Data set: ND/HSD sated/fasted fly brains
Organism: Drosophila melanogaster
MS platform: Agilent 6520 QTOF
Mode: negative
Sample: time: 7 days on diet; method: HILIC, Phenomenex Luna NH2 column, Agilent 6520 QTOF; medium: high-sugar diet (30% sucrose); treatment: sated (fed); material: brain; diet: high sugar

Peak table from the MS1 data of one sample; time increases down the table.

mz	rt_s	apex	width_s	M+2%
192.904	2093	1.5e3	13	-
294.889	2093	6.4e2	66	-
968.999	2093	6.4e2	26	-
208.069	2094	1.4e3	29	-
293.891	2094	8.6e2	78	-
314.903	2094	7.3e2	9	-
253.018	2095	8.2e2	19	-
114.925	2095	7.6e2	36	-
259.920	2097	7.8e2	6	-
156.947	2099	1.3e3	54	-
129.092	2099	6.7e2	30	-
475.841	2100	1.7e3	59	-
192.903	2100	1.2e3	37	-
380.907	2100	7.0e2	29	-
156.945	2101	1.5e3	17	-
285.100	2101	1.5e3	120	-
214.910	2101	9.3e2	24	-
141.017	2101	7.2e2	27	-
274.879	2102	8.2e2	17	-
287.910	2102	8.2e2	13	-
152.937	2102	7.4e2	7	-
412.824	2103	1.2e3	43	-
138.938	2103	8.4e2	37	-
535.808	2103	8.4e2	44	-
59.015	2103	7.5e2	14	-
120.038	2103	7.4e2	66	-
312.905	2104	1.1e3	41	-
958.973	2104	9.0e2	130	-
578.814	2104	8.9e2	55	-
134.973	2104	8.0e2	44	-
364.884	2104	7.4e2	8	-
150.939	2105	7.7e2	9	-
176.932	2105	6.7e2	11	-
227.201	2105	6.6e2	34	-
352.857	2106	1.4e3	68	-
171.138	2106	1.3e3	69	-
177.039	2106	9.3e2	19	-
150.936	2106	8.8e2	41	-
257.927	2107	7.5e2	8	-
330.913	2107	6.4e2	19	-
318.886	2108	8.5e2	74	-
235.182	2108	7.9e2	120	-
209.069	2108	6.7e2	50	-
723.983	2108	6.7e2	54	-
358.879	2110	7.6e2	53	-
311.908	2110	6.7e2	28	-
143.108	2114	1.4e3	91	-
412.825	2114	9.9e2	37	-
287.913	2114	7.5e2	12	-
214.914	2114	7.5e2	12	-
249.021	2116	9.0e2	9	-
121.029	2118	8.9e2	79	-
186.972	2119	9.6e2	20	-
288.909	2122	1.9e3	198	-
518.848	2122	7.7e2	17	-
247.048	2124	1.2e3	29	-
330.916	2124	6.5e2	13	-
274.882	2126	8.8e2	12	-
156.946	2127	1.3e3	29	-
1030.013	2127	8.6e2	72	-
247.053	2128	7.8e2	10	-
248.971	2131	1.8e3	5	-
691.975	2131	9.5e2	48	-
115.076	2132	1.1e3	18	-
723.481	2133	8.1e2	38	-
171.139	2134	9.5e2	18	-
293.889	2134	7.7e2	11	-
983.997	2135	1.2e3	71	-
234.924	2135	1.0e3	31	-
318.888	2135	7.0e2	22	-
370.871	2138	7.3e2	7	-
274.879	2138	7.1e2	19	-
270.881	2140	1.3e3	70	-
534.806	2140	1.0e3	20	-
234.921	2140	8.2e2	6	-
253.020	2141	6.5e2	78	-
233.044	2144	8.5e2	7	-
227.199	2145	6.4e2	21	-
285.043	2147	8.0e2	14	-
356.992	2150	6.8e2	32	-
435.083	2152	9.9e2	18	-
233.048	2152	7.4e2	17	-
247.050	2153	9.6e2	7	-
171.137	2153	9.1e2	9	-
983.987	2153	8.6e2	9	-
227.203	2154	8.5e2	5	-
247.052	2165	1.1e3	8	-
456.829	2166	8.7e2	8	-
723.481	2167	6.9e2	11	-
412.823	2168	9.2e2	21	-
285.046	2168	8.5e2	14	-
234.921	2169	9.6e2	15	-
473.846	2169	7.1e2	40	-
171.138	2172	1.0e3	48	-
214.911	2172	6.8e2	30	-
233.042	2172	6.7e2	7	-
476.837	2173	7.5e2	16	-
234.925	2174	7.8e2	8	-
691.980	2175	9.9e2	6	-
534.810	2178	9.6e2	47	-
